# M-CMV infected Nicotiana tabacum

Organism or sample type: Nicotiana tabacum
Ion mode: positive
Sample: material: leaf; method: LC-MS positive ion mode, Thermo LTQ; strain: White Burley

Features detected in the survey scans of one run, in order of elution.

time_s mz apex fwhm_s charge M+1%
43 118.0 4.8e5 2 1 10
43 137.0 4.8e5 2 - -
43 242.1 1.6e5 2 - -
43 179.3 9.9e4 2 - -
43 138.0 4.1e5 2 1 9
43 154.1 2.0e5 2 1 9
43 310.2 1.0e5 2 1 17
44 191.1 2.8e5 2 1 13
44 160.1 1.3e5 2 - -
44 374.3 1.9e5 2 1 20
45 116.0 3.9e6 2 1 7
45 231.0 3.1e5 2 1 13
45 86.1 1.6e5 2 - -
45 532.3 1.0e5 2 1 22
45 434.1 8.6e5 2 1 17
45 417.0 1.4e5 2 1 18
45 93.0 9.5e4 4 1 7
46 193.0 6.4e5 3 1 10
46 370.2 9.1e4 2 1 25
46 272.1 6.4e5 2 1 9
46 98.0 1.6e5 1 - -
46 226.1 4.6e5 4 1 9
47 118.1 2.0e5 2 - -
47 286.1 9.9e5 3 1 14
47 131.1 4.0e5 2 1 9
48 210.1 1.6e6 4 1 9
49 174.2 1.0e5 2 - -
49 175.2 4.4e5 2 1 12
49 360.1 3.2e6 2 1 14
49 255.1 7.7e5 2 1 15
49 701.9 3.4e5 2 1 24
49 325.1 2.0e5 2 1 11
49 522.1 1.2e5 2 1 27
49 145.1 1.1e5 2 - -
50 335.2 1.6e5 2 1 17
50 277.3 1.1e5 4 - -
50 144.2 1.1e5 2 - -
50 150.1 2.1e5 2 - -
50 218.2 1.1e5 2 - -
50 179.2 8.2e4 2 - -
51 102.0 4.6e5 2 1 8
51 84.0 3.3e5 2 - -
52 330.2 2.9e5 2 1 14
52 242.0 2.1e5 4 1 10
52 267.1 8.0e4 2 1 19
53 152.0 1.5e6 2 1 6
53 135.0 3.6e5 3 - -
53 161.1 3.6e5 2 1 15
53 322.0 1.3e5 4 1 24
54 340.1 1.0e5 4 - -
54 136.1 3.6e6 2 1 8
55 330.2 1.8e5 2 1 14
56 146.1 6.6e5 2 1 8
57 244.2 2.1e5 2 1 13
57 118.0 1.5e6 2 1 6
58 515.4 8.9e4 2 1 15
58 300.1 1.9e5 2 1 16
58 130.1 1.8e5 2 - -
60 256.1 5.1e5 2 1 14
60 242.1 8.1e4 3 - -
61 130.1 1.5e5 2 - -
62 132.1 4.1e5 2 - -
62 168.0 2.5e5 2 - -
64 149.0 3.3e6 2 1 11
65 170.0 3.5e6 2 1 8
65 339.0 1.4e5 2 1 18
65 515.4 8.8e4 2 1 26
65 240.2 5.2e5 2 1 15
66 130.1 9.1e4 2 - -
67 153.0 1.8e7 2 1 6
67 304.9 4.0e5 2 1 13
67 304.3 1.5e5 2 - -
68 150.0 2.3e5 2 1 18
68 124.0 8.0e4 2 - -
68 179.2 5.0e5 1 - -
68 240.2 4.0e5 1 1 18
68 229.2 8.4e4 2 1 17
70 163.1 7.4e7 2 1 11
70 325.1 9.9e5 3 1 24
70 361.0 1.5e5 2 1 18
70 195.2 9.4e4 3 - -
70 324.6 1.4e6 3 - -
70 144.2 9.2e4 1 - -
72 159.1 2.9e5 11 - -
73 93.0 3.3e5 4 1 5
75 515.4 8.9e5 2 1 29
75 210.0 2.9e5 5 1 10
76 258.3 9.1e4 1 - -
77 202.2 6.4e5 2 1 15
77 222.0 4.7e5 6 1 9
78 179.1 9.2e5 2 1 13
78 357.3 4.1e5 2 1 21
78 161.1 7.6e6 2 1 14
78 332.2 4.1e5 2 1 15
79 515.4 3.6e5 2 1 26
79 124.1 1.6e5 2 1 10
79 256.2 1.1e5 2 1 12
79 147.0 8.4e4 3 - -
80 130.0 1.6e5 2 1 14
80 214.2 8.4e4 2 - -
